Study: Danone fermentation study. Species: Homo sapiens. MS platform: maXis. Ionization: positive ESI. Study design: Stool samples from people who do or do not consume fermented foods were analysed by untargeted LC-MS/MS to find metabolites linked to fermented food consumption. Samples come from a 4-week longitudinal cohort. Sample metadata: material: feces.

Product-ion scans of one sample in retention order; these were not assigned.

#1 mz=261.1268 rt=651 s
{"mass": [90.9755,106.9497,133.0678,165.0909,186.0609,189.0818,204.0204,214.0085,215.0717,217.2344,261.1293], "I": [1.9,1.3,1.5,1.4,2.1,2.7,1.9,1.4,1.8,1.9,100.0]}

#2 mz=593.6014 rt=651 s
{"mass": [158.9639,159.0549,226.9547,230.1161,252.8746,255.9423,257.8371,283.2862,309.3214,310.2627,310.3117,311.3083,312.3204,327.3351,328.3395,337.1104,356.9160,401.9357,590.4432,590.7386,591.3684,593.5963], "I": [11.4,4.9,13.3,6.2,5.5,5.3,5.1,9.9,23.5,5.5,100.0,8.5,6.8,25.2,5.7,6.2,5.1,6.2,5.1,5.3,10.0,64.6]}

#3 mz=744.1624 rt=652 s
{"mass": [87.0454,150.1259,158.9652,226.9506,340.9594,362.9262,469.9259,498.9235,663.9133,665.9634,707.1497,724.8207,725.5007,725.8313,726.1680,726.4247,726.5184,728.6544,741.5050,741.9899,742.5078,744.1614], "I": [9.5,15.5,9.7,30.1,10.7,15.9,20.2,10.1,8.6,8.6,8.2,17.0,85.6,100.0,49.5,8.2,23.4,8.4,10.7,8.8,18.5,92.2]}

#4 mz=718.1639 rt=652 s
{"mass": [117.0904,158.9632,216.9240,226.9512,267.1822,286.8546,302.2107,305.8770,308.0045,356.2288,363.1536,380.2417,389.2535,390.2783,438.2816,447.2837,447.8927,467.3109,495.8182,525.8511,583.8867,715.4757], "I": [12.4,36.5,14.3,100.0,16.8,11.3,17.6,15.7,11.0,15.1,12.9,12.6,20.3,15.9,12.4,15.9,21.2,23.4,14.3,13.2,18.7,19.2]}

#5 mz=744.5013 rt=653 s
{"mass": [117.0910,158.9701,200.9518,226.9500,265.9579,270.9791,362.9217,430.9075,583.8790,701.4838,724.2388,724.5066,725.4973,725.8336,726.1688,726.5063,726.8280,729.1661,742.4940,742.7365,742.8574,744.4929], "I": [4.7,10.0,18.2,16.1,4.7,8.0,9.8,7.6,5.0,7.7,4.7,7.9,89.1,75.8,53.0,15.3,6.8,12.2,6.5,5.1,6.5,100.0]}

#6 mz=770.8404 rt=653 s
{"mass": [90.9754,158.9641,226.9517,362.9212,411.2610,430.9128,498.8988,499.9079,566.8887,634.8803,725.4939,725.8423,726.1827,726.8435,744.1229,744.1584,744.4875,744.8318,745.1766,768.2799,768.8422,769.1988], "I": [7.3,16.6,100.0,18.8,3.3,26.7,23.9,5.4,16.8,4.3,10.9,9.3,3.2,3.3,4.3,4.9,8.8,12.7,6.5,3.4,3.1,11.0]}

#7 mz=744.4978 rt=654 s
{"mass": [135.0093,150.1242,158.9646,226.9547,243.9423,265.9674,362.9249,430.9136,472.9120,498.9071,709.4724,724.8242,725.1559,725.4996,725.8364,726.1706,726.5102,726.8253,730.1106,741.4713,742.5004,744.5002], "I": [4.0,3.7,9.6,6.7,5.3,3.5,4.1,5.6,3.8,3.2,3.1,3.8,6.1,27.0,50.5,24.9,18.4,4.6,3.2,3.8,7.6,100.0]}

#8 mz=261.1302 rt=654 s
{"mass": [90.9755,107.9689,122.0610,131.0834,189.0766,189.0931,192.9049,206.1185,215.8784,220.1742,259.0862,261.1311], "I": [1.2,1.6,1.3,1.7,1.2,1.2,3.2,1.0,1.4,1.5,1.5,100.0]}

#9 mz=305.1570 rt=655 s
{"mass": [91.0560,150.9788,183.0326,212.2316,213.2139,219.1021,273.0383,282.0334,295.2720,303.1375,303.1935,305.1562], "I": [13.3,2.7,4.3,5.8,2.8,2.7,2.3,3.2,3.6,3.9,4.3,100.0]}

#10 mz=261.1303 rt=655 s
{"mass": [105.0041,135.0004,146.0702,161.1046,175.8102,179.0889,181.0046,189.0871,201.1460,220.1325,228.8878,245.1596,259.1411,261.1304], "I": [0.8,0.6,1.1,0.6,1.6,0.8,2.0,1.6,0.6,0.7,0.8,0.8,0.9,100.0]}

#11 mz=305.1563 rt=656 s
{"mass": [90.9794,91.0403,162.9084,169.0034,189.0341,212.2389,247.1668,257.9785,272.6950,302.3465,303.1394,305.1598], "I": [2.9,1.9,2.2,2.7,1.7,2.6,3.4,2.0,3.5,2.8,3.0,100.0]}

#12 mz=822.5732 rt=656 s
{"mass": [158.9660,162.9971,226.9527,387.8906,485.1729,566.8958,685.1717,702.8560,718.5526,739.9863,754.6591,787.5815,791.0525,797.5189,798.0341,802.8780,809.9419,819.2982,819.8090,820.5591,821.0628,822.5680], "I": [4.1,5.1,18.9,5.4,4.1,3.7,4.1,5.4,4.1,4.0,3.7,3.9,5.1,6.3,4.8,4.0,4.1,3.9,4.9,6.6,5.4,100.0]}

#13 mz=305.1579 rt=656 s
{"mass": [90.9800,91.0560,212.2384,248.1489,287.1560,303.1334,305.1577], "I": [1.7,1.9,2.5,1.9,1.7,3.8,100.0]}

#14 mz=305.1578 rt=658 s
{"mass": [92.0511,168.9859,173.0920,212.2313,227.7853,230.8738,258.0402,265.1236,303.1403,303.3673,305.1579], "I": [1.5,1.3,1.8,6.3,2.2,1.3,2.6,2.0,5.2,1.2,100.0]}

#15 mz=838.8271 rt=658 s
{"mass": [158.9642,226.9506,227.9523,230.9818,294.9310,297.9898,362.9258,430.9151,498.8969,504.1007,566.8825,634.8691,702.8696,703.8650,704.8640,770.8467,821.0648,822.8911,834.7744,836.1570,836.5584,836.8854], "I": [13.1,100.0,2.8,2.9,5.6,2.9,35.7,24.6,6.9,2.8,19.7,5.0,16.2,2.8,3.4,5.5,3.8,3.1,3.6,2.9,3.8,3.8]}

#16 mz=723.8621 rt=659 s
{"mass": [117.0953,158.9635,216.9213,218.9209,226.9507,275.1859,305.8729,362.9258,380.7502,387.2154,430.9139,467.3066,474.3384,505.3175,566.8895,685.4350,686.4403,719.9764,720.4537,720.8217,721.4813], "I": [42.4,61.8,54.9,34.0,100.0,34.0,40.3,38.2,38.2,35.4,39.6,47.2,41.0,43.8,37.5,73.6,52.1,42.4,50.7,47.2,72.2]}

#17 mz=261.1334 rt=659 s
{"mass": [123.0427,189.0923,204.0208,205.1246,206.1165,219.1211,219.1465,220.1482,238.0397,261.1306], "I": [1.1,0.8,1.2,0.9,0.7,0.8,0.7,1.0,0.6,100.0]}

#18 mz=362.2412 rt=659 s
{"mass": [90.9767,91.9793,92.9821,119.0903,132.9715,158.9636,163.0611,176.9751,178.1618,225.9664,226.8794,226.8993,226.9503,227.9557,268.3027,360.1667,360.3614,362.2426], "I": [31.0,1.1,1.4,1.5,1.9,26.0,1.6,0.9,1.9,1.1,1.2,1.7,44.5,2.1,1.4,1.1,3.3,100.0]}

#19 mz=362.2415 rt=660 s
{"mass": [81.0426,90.9758,91.0694,92.9806,105.0305,108.9834,137.0925,158.0425,158.9186,158.9637,159.9662,176.9739,184.8757,226.9521,227.9588,246.8587,267.0623,269.3068,316.0869,344.2140,360.3413,362.2407], "I": [0.9,20.0,0.9,0.6,1.0,0.8,0.6,0.7,1.3,24.5,1.3,1.7,0.7,26.0,1.1,0.7,0.6,0.6,1.4,0.6,1.1,100.0]}

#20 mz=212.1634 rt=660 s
{"mass": [130.0850,131.0880,156.1071,170.1775,170.1987,212.1643], "I": [100.0,8.1,3.6,2.1,2.9,70.3]}

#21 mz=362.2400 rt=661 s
{"mass": [84.0787,90.9762,91.9809,132.8268,150.9517,158.9634,159.9683,202.9602,224.0100,226.9503,226.9887,227.9613,268.2919,269.2909,321.1430,333.7673,336.0802,360.2334,360.2958,362.2390], "I": [1.7,38.2,1.7,1.3,1.6,39.3,2.3,1.6,1.5,48.1,1.5,2.7,1.3,1.1,1.1,1.1,2.1,1.4,1.5,100.0]}

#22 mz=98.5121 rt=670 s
{"mass": [77.9999,82.9960,86.0103,87.0053,88.0044,88.0208,90.9479,91.0430,95.0107,96.0101,97.0106], "I": [4.6,3.2,4.6,63.4,3.8,3.2,9.8,2.5,3.8,100.0,13.0]}

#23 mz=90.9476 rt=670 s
{"mass": [77.9978,86.0176,87.0057,88.0051,88.9549,90.9471], "I": [7.8,10.2,100.0,95.9,10.2,31.2]}

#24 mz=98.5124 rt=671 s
{"mass": [74.9550,78.0015,80.9754,87.0048,87.9931,88.0087,89.9627,90.9475,96.0098,97.0105], "I": [3.7,10.0,3.5,90.3,3.5,5.5,2.9,25.8,100.0,18.4]}

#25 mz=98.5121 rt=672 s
{"mass": [77.9990,86.0044,86.9847,87.0053,88.0060,95.0117,95.9852,96.0102,97.0108], "I": [9.0,4.6,5.1,90.1,4.8,4.1,3.5,100.0,14.7]}

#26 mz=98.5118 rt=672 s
{"mass": [77.9976,78.9999,86.0097,87.0050,87.8998,87.9950,88.9517,90.9463,95.0098,96.0100,97.0104], "I": [5.1,3.2,6.0,100.0,2.3,3.4,6.6,7.0,3.9,80.1,16.2]}

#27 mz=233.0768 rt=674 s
{"mass": [84.9648,105.0343,140.8981,141.9583,162.9054,170.9125,178.9109,184.9270,188.9228,190.9169,193.9304,196.9726,201.8716,206.9328,209.0643,209.9466,210.9554,210.9732,211.9378,218.0737,229.9516,233.0787], "I": [5.1,5.6,5.1,5.6,6.4,10.4,5.6,5.6,26.5,8.6,12.0,6.4,5.6,5.6,8.4,4.8,5.6,5.3,24.4,7.9,8.4,100.0]}

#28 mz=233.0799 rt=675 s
{"mass": [102.9703,131.9779,147.8946,159.9763,168.8884,170.9160,174.8981,179.0593,186.9288,188.8442,188.9159,189.9261,193.9287,206.9303,208.9305,208.9685,209.0613,209.9396,210.9573,211.9387,229.9503,233.0770], "I": [6.1,7.8,5.4,9.4,5.4,5.7,6.4,6.6,5.7,5.2,6.8,4.7,13.2,11.3,6.6,7.1,7.6,9.7,5.4,32.1,5.7,100.0]}

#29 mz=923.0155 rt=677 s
{"mass": [227.9368,238.9576,247.9317,249.9300,254.9730,319.9312,321.9291,342.9136,453.9535,454.9263,543.9533,545.9623,563.9851,565.9648,566.9602,677.8908,677.9755,678.9507,789.9915,790.9833,807.9898,923.0148], "I": [4.3,5.2,21.4,4.6,6.5,11.1,17.6,4.8,11.0,8.0,8.7,7.0,8.4,15.5,5.2,5.0,43.8,4.5,60.7,7.1,5.6,100.0]}

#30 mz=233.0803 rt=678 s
{"mass": [85.9639,105.0218,105.0328,136.9345,155.0658,155.9735,166.9513,175.0888,175.9189,179.0026,186.9372,187.9583,188.9303,190.9756,204.9411,209.0653,210.9211,210.9415,211.9389,218.0771,219.0671,233.0777], "I": [3.4,4.6,5.1,3.9,5.3,5.8,6.3,4.1,9.6,3.9,3.8,3.6,12.9,5.0,4.6,23.3,6.0,4.8,23.3,6.7,5.0,100.0]}

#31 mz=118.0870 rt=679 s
{"mass": [74.9534,76.9343,85.9462,94.9430,103.9573,104.9401,112.9543,113.9644,118.0859], "I": [8.3,17.2,5.1,12.7,5.7,5.1,12.7,7.3,100.0]}

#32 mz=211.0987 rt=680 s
{"mass": [105.0334,130.0839,133.9537,139.9867,144.9927,147.9457,149.0590,150.9680,169.9225,186.0142,186.9330,187.9205,188.9247,193.9313,196.1264,197.0128,204.9711], "I": [44.4,8.9,7.9,7.9,5.4,5.4,100.0,6.0,5.4,9.8,8.3,12.1,14.0,9.5,7.9,7.6,7.9]}

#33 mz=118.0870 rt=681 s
{"mass": [76.9369,92.9461,103.9562,107.9515,118.0860], "I": [12.1,5.3,14.1,5.6,100.0]}

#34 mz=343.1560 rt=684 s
{"mass": [105.0335,134.1151,141.0034,150.0653,155.9710,163.0416,163.0745,164.0801,242.9614,265.1418,272.8821,273.9981,275.8997,296.3713,300.8869,309.8914,312.8802,318.8853,321.3776,324.4000,336.8878,341.2640], "I": [31.5,5.1,4.1,10.2,4.9,4.9,100.0,19.7,3.9,4.1,4.5,4.1,3.9,7.1,4.3,7.1,7.7,4.5,5.5,6.5,6.3,6.3]}

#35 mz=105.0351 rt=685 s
{"mass": [77.0279,95.0456,97.0022,99.0014,101.9539,105.0343], "I": [7.1,14.1,7.6,5.6,7.9,100.0]}

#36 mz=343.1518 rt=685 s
{"mass": [105.0333,106.0329,116.9666,149.0619,163.0503,163.0750,164.0825,185.1283,202.9352,222.8416,237.0131,260.8612,262.8845,271.0731,271.8775,274.8930,276.8663,310.8091,318.8990,322.9324,338.8433,341.1992], "I": [39.3,3.2,3.8,3.4,6.8,100.0,8.6,3.9,3.4,3.6,3.9,5.5,4.3,5.3,6.4,3.4,3.4,4.9,12.4,3.2,4.1,4.5]}

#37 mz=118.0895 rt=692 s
{"mass": [90.9505,94.9426,96.0119,118.0865], "I": [4.5,5.0,6.5,100.0]}

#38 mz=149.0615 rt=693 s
{"mass": [89.9403,102.0529,105.0319,121.0989,122.0166,126.9753,135.1023,140.9581,149.0585], "I": [2.5,2.0,14.9,1.8,1.6,1.5,1.1,3.5,100.0]}

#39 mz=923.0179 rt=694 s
{"mass": [185.9466,236.9596,245.9374,247.9314,254.9703,259.9335,319.9411,321.9314,342.9235,344.9327,431.9411,433.9390,453.9459,543.9539,545.9523,565.9697,657.9662,677.9769,678.9752,789.9893,790.9840,923.0120], "I": [6.9,6.6,9.3,21.4,6.9,7.1,7.4,24.7,10.5,7.6,10.2,16.1,13.3,11.7,17.7,19.5,7.0,50.8,7.9,77.3,10.5,100.0]}

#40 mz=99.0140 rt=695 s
{"mass": [78.0006,87.0039,96.0105,99.0131], "I": [19.0,76.6,100.0,13.1]}

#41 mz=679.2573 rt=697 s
{"mass": [105.0319,202.8670,225.0414,337.1060,338.7990,339.1069,365.1354,366.1382,367.1434,409.8977,451.7792,464.9924,469.7495,490.7520,504.9236,603.7814,611.6725,628.3174,636.5557,638.7180,639.0909,660.5455], "I": [10.8,4.8,5.9,66.4,5.1,3.7,100.0,11.9,12.1,4.2,4.8,5.1,7.9,9.9,4.2,5.3,4.0,6.2,4.0,4.0,4.2,4.8]}

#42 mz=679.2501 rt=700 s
{"mass": [278.8647,337.0550,337.1027,338.1113,339.0673,339.1054,365.1317,365.1810,366.1346,367.1571,424.8549,538.8354,557.2845,567.9172,568.7961,589.4094,593.7476,601.3213,616.6901,631.6694,648.5477,668.4915], "I": [6.3,4.5,62.7,13.1,5.4,4.5,100.0,6.5,17.2,6.3,8.3,6.1,6.1,5.0,6.3,6.1,7.4,6.5,4.7,6.1,4.3,5.4]}

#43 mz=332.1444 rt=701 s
{"mass": [105.0321,149.0595,150.0618,265.8769,315.1276], "I": [13.3,100.0,10.2,2.1,2.4]}

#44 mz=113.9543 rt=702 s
{"mass": [90.9482,97.0109,99.0083,100.9428,101.9370,102.9580,108.9369,108.9590], "I": [100.0,6.9,7.7,7.7,5.9,4.9,5.2,24.8]}

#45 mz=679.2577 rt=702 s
{"mass": [90.9783,193.0950,337.1073,337.2121,338.1014,340.1225,365.1373,366.1408,367.1479,435.0702,478.3617,518.9236,521.5526,559.2283,565.3093,582.7394,583.4348,592.1202,612.2489,622.8403,635.9385,651.4735], "I": [3.4,7.2,43.7,3.6,12.6,3.3,100.0,23.4,4.8,5.7,4.1,7.6,3.3,5.3,3.8,3.6,4.0,5.9,4.6,4.8,3.6,3.4]}

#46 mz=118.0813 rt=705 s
{"mass": [94.9422,96.9927,97.9958,98.9558,104.9376], "I": [51.4,56.8,86.5,100.0,70.3]}

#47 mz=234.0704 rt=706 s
{"mass": [81.0244,105.0346,131.0845,152.9035,170.9127,176.9455,180.0029,186.9373,188.9234,190.9628,192.9428,194.9490,205.0222,211.9398,212.9520,213.9796,214.8984,222.9557], "I": [10.3,9.2,11.9,10.8,10.8,19.5,10.8,11.9,32.4,10.3,11.4,15.1,13.0,100.0,18.4,10.3,10.8,16.2]}

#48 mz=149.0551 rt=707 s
{"mass": [77.0410,105.0338,106.0366,106.9151,126.9626,132.9687,134.0981,135.1033], "I": [7.7,100.0,8.3,4.6,5.1,6.0,9.4,18.8]}

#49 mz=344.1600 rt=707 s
{"mass": [105.0318,106.0386,139.1123,163.0326,163.0767,164.0760,199.8548,254.8915,254.9514,261.0324,265.0163,278.0755,287.0180,294.9423,296.8917,299.0916,323.9169], "I": [13.0,4.1,3.0,3.6,100.0,14.1,2.5,4.1,3.6,2.5,4.4,4.1,4.9,5.2,3.6,3.4,3.8]}

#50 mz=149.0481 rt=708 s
{"mass": [95.0463,105.0325,113.0567,115.9577,116.9882,130.0056,132.0061,133.9527,135.1042], "I": [8.6,100.0,12.4,7.0,10.7,9.1,18.9,8.2,25.1]}

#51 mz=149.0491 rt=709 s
{"mass": [105.0346,106.0370,122.0106,135.1051,138.0269], "I": [100.0,14.8,10.1,15.6,13.1]}

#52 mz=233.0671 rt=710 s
{"mass": [105.0321,109.0050,114.9858,155.9760,172.1330,176.9730,179.9156,193.0021,197.1249,199.9789,209.0583,211.9428,213.9454,215.0229,215.9406,217.1099,219.9373,221.0704,228.8932,228.9175,230.9351,231.2658], "I": [100.0,46.4,37.5,39.3,37.5,44.7,39.3,33.9,44.7,60.8,41.1,41.1,39.3,71.5,39.3,33.9,42.9,44.7,41.1,35.7,51.8,50.0]}

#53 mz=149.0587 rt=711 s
{"mass": [95.0500,102.0437,105.0334,120.0846,121.0176,121.9993,125.9590,135.1056,136.9574,138.9551,149.0596], "I": [2.1,1.8,24.9,2.4,1.8,2.4,1.6,2.6,1.1,1.7,100.0]}

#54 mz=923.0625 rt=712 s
{"mass": [164.9595,167.9428,175.9892,229.9221,245.9352,247.9331,250.9128,319.9349,321.9291,339.9405,431.9483,433.9433,451.9548,453.9413,543.9663,565.9608,566.9667,657.9796,677.9789,678.9786,789.9918,791.0057], "I": [12.7,7.9,9.9,7.9,9.6,24.6,13.7,16.3,35.0,16.5,8.9,7.8,13.5,10.4,7.4,33.7,14.4,8.3,51.2,11.2,100.0,21.0]}

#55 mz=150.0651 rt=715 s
{"mass": [105.0344,106.0318,122.0192,132.0047,133.0085,134.0993,135.1039,150.0612], "I": [100.0,9.2,6.6,7.0,9.9,18.0,43.8,89.7]}

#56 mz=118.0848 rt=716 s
{"mass": [94.9437,107.0205,118.0860], "I": [5.4,7.4,100.0]}

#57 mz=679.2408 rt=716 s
{"mass": [124.0286,238.9641,288.7523,304.9192,337.1044,338.1073,339.1307,365.0465,365.1349,366.1417,367.1320,368.3952,375.7935,404.8168,508.2378,514.8680,527.8224,569.8898,570.3876,584.0765,589.5024,627.6893], "I": [3.4,3.7,3.2,6.0,52.7,6.8,3.2,5.0,100.0,25.3,9.2,3.5,3.1,3.7,3.7,4.5,3.5,5.5,4.2,3.2,4.2,4.7]}

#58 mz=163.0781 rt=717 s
{"mass": [74.9549,84.9591,102.0004,105.0325,106.0461,115.0342,116.9649,117.9772,140.0323,144.0012,154.9883,163.0750], "I": [5.2,5.0,6.5,30.9,5.4,5.9,6.1,3.8,4.3,11.3,4.1,100.0]}

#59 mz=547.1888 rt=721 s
{"mass": [105.0313,115.9615,133.9678,143.1041,163.0773,195.1410,226.7947,229.9258,230.9269,233.0822,326.9866,334.7458,337.1024,338.1081,417.3131,436.8382,494.3693,500.1018,515.1299,526.9765,527.4830,543.9669], "I": [4.2,7.3,5.0,4.2,4.7,3.2,3.5,4.0,5.2,10.8,5.8,4.7,100.0,18.0,5.3,4.8,4.2,4.3,3.3,4.3,5.5,3.3]}

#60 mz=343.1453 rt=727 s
{"mass": [105.0330,147.0766,149.0619,153.0932,156.9973,163.0754,164.0781,170.0928,173.0784,193.0308,194.9120,215.0215,222.8763,275.9105,276.8753,281.0260,283.0193,303.0309,303.9057,318.8738,330.8975,331.2181], "I": [25.8,3.1,3.4,4.7,5.0,100.0,13.2,4.0,3.7,3.4,3.1,4.8,3.7,4.5,3.4,3.0,3.0,3.0,3.7,3.0,3.4,5.3]}

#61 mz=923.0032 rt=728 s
{"mass": [185.9513,229.9223,246.9150,247.9346,250.9116,259.9401,321.9321,337.9355,342.9171,431.9468,433.9386,453.9508,545.9592,565.9614,566.9590,657.9644,675.9885,677.9756,789.9100,789.9872,790.9743,923.0127], "I": [5.1,6.6,4.6,15.3,8.1,4.7,15.8,4.2,5.4,5.2,5.2,8.1,4.3,27.4,4.3,5.3,7.3,41.7,4.5,54.7,6.0,100.0]}

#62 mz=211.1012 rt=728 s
{"mass": [88.9511,105.0150,105.0349,117.0674,130.0852,149.0120,149.0593,150.0671,178.0329,186.9642,187.9638,188.9252,192.0995,193.9277,195.0150], "I": [7.5,6.4,29.3,6.2,4.6,3.5,100.0,5.9,5.9,4.0,5.9,3.5,4.4,10.1,3.5]}

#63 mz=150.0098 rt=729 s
{"mass": [91.0528,102.9422,105.0337,106.0363,126.9785,132.0025,133.9551,134.0533,135.1039,150.0110], "I": [6.4,6.1,100.0,27.9,10.9,9.7,9.7,10.0,31.5,39.1]}
